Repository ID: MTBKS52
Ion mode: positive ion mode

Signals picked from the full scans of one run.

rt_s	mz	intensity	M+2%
896	147.951	1.0e1	-
896	607.565	1.9e1	-
896	183.969	8.1e0	-
896	483.236	8.1e0	-
897	145.960	3.7e1	-
897	608.569	3.4e1	-
897	552.521	3.2e1	-
897	270.085	2.1e1	-
897	605.541	1.9e1	-
897	658.588	1.7e1	-
897	495.438	1.0e1	-
897	541.172	5.4e1	-
897	496.448	2.7e1	-
897	648.593	2.3e1	-
897	624.605	1.9e1	-
897	572.484	1.6e1	-
897	124.969	1.0e1	-
897	571.440	8.5e0	-
898	186.980	5.7e1	-
898	284.900	4.5e1	-
898	550.501	3.2e1	-
898	546.469	2.6e1	-
898	606.537	2.4e1	-
898	302.972	2.1e1	-
898	518.429	1.7e1	-
898	514.509	1.0e1	-
898	664.617	2.3e1	-
898	600.513	1.3e1	-
898	376.301	1.1e1	-
899	115.969	4.9e1	-
899	478.421	1.8e1	-
899	509.466	1.8e1	-
899	580.165	1.4e1	-
899	468.257	9.1e0	-
899	137.968	8.1e0	-
899	145.955	3.9e1	-
899	548.476	2.8e1	-
899	554.519	2.6e1	-
899	449.249	2.4e1	-
899	644.579	2.0e1	-
899	567.517	1.4e1	-
899	767.405	1.3e1	-
900	620.564	3.4e1	-
900	314.268	2.4e1	-
900	492.420	1.8e1	-
900	304.965	1.1e1	-
900	590.527	4.1e1	-
900	594.550	3.0e1	-
900	618.559	2.9e1	-
900	538.503	2.7e1	-
900	468.427	2.1e1	-
900	479.420	8.1e0	-
901	142.992	4.1e1	-
901	508.246	3.7e1	-
901	165.992	3.7e1	-
901	512.493	3.0e1	-
901	595.562	2.4e1	-
901	532.446	2.4e1	-
901	100.965	1.7e1	-
901	583.559	8.1e0	-
901	652.620	1.8e1	-
902	550.490	3.8e1	-
902	520.455	2.8e1	-
902	560.469	2.6e1	-
902	735.410	1.6e1	-
902	513.489	1.4e1	-
902	641.095	1.2e1	-
902	144.987	4.3e1	-
902	606.557	3.5e1	-
902	117.966	3.2e1	-
902	110.024	2.8e1	-
902	453.757	2.8e1	-
902	588.512	2.4e1	-
902	546.471	2.2e1	-
902	137.972	1.3e1	-
902	555.542	1.2e1	-
902	464.397	6.9e0	-
903	101.512	4.1e1	-
903	138.981	2.8e1	-
903	539.502	1.9e1	-
903	537.489	1.6e1	-
903	563.509	1.6e1	-
903	731.479	7.1e0	-
903	608.576	3.4e1	-
903	482.443	2.4e1	-
903	498.471	2.0e1	-
903	621.586	1.9e1	-
903	101.970	1.5e1	-
903	103.961	1.2e1	-
904	510.465	4.2e1	-
904	548.483	4.1e1	-
904	223.985	3.9e1	-
904	622.576	3.2e1	-
904	468.432	2.5e1	-
904	485.256	2.1e1	-
904	605.546	2.0e1	-
904	656.568	1.8e1	-
904	518.431	1.7e1	-
904	114.022	2.9e1	-
904	542.170	2.4e1	-
904	313.889	1.7e1	-
904	185.989	1.6e1	-
904	215.121	1.3e1	-
904	187.978	1.2e1	-
905	145.959	5.9e1	-
905	582.547	2.7e1	-
905	549.480	2.4e1	-
905	113.972	1.9e1	-
905	544.452	1.9e1	-
905	637.605	1.9e1	-
905	589.508	1.6e1	-
905	273.156	1.5e1	-
905	495.449	1.3e1	-
905	560.476	2.7e1	-
905	520.446	2.6e1	-
905	635.588	2.3e1	-
905	715.139	2.0e1	-
905	523.485	1.8e1	-
906	165.994	4.5e1	-
906	578.523	4.5e1	-
906	530.446	1.6e1	-
906	655.517	9.1e0	-
906	142.994	3.9e1	-
906	648.604	3.6e1	-
906	606.551	3.4e1	-
906	602.522	3.0e1	-
906	532.460	2.8e1	-
906	467.253	2.6e1	-
906	156.992	2.6e1	-
906	540.502	2.5e1	-
906	529.219	1.7e1	-
906	700.620	1.7e1	-
907	538.506	4.6e1	-
907	592.540	4.5e1	-
907	564.511	4.5e1	-
907	562.492	3.3e1	-
907	612.520	1.8e1	-
907	113.521	1.8e1	-
907	456.424	1.5e1	-
907	573.464	1.3e1	-
907	481.429	1.0e1	-
907	454.421	1.0e1	-
907	608.567	5.3e1	-
907	552.509	4.1e1	-
907	559.357	4.1e1	-
907	594.547	3.5e1	-
907	646.591	3.3e1	-
907	574.496	2.8e1	-
907	568.535	2.8e1	-
907	595.552	2.7e1	-
907	662.602	2.5e1	-
907	544.180	1.2e1	-
907	111.280	1.1e1	-
908	508.239	4.3e1	-
908	554.411	2.9e1	-
908	110.022	2.4e1	-
908	302.962	2.1e1	-
908	623.598	1.7e1	-
908	615.523	1.5e1	-
908	873.361	7.1e0	-
908	115.970	5.7e1	-
908	606.562	4.2e1	-
908	508.453	3.8e1	-
908	636.597	3.5e1	-
908	691.630	1.9e1	-
909	600.503	1.7e1	-
909	611.597	1.3e1	-
909	454.411	1.0e1	-
909	470.449	1.6e1	-
909	659.593	1.2e1	-
909	693.663	1.1e1	-
909	485.458	1.0e1	-
910	550.501	5.3e1	-
910	560.486	4.1e1	-
910	520.458	2.8e1	-
910	500.486	1.5e1	-
910	724.620	1.4e1	-
910	456.432	1.4e1	-
910	165.992	3.5e1	-
910	554.529	2.8e1	-
910	482.448	2.7e1	-
910	577.512	1.7e1	-
910	125.983	1.5e1	-
910	478.418	1.1e1	-
911	508.246	4.4e1	-
911	588.515	2.6e1	-
911	656.550	1.9e1	-
911	124.968	1.5e1	-
911	223.982	4.8e1	-
911	622.584	4.1e1	-
911	496.452	3.7e1	-
911	660.583	3.0e1	-
911	241.877	1.3e1	-
911	685.592	8.7e0	-
912	552.517	4.4e1	-
912	520.450	3.9e1	-
912	529.217	3.6e1	-
912	101.968	1.6e1	-
912	302.885	1.3e1	-
912	536.477	4.6e1	-
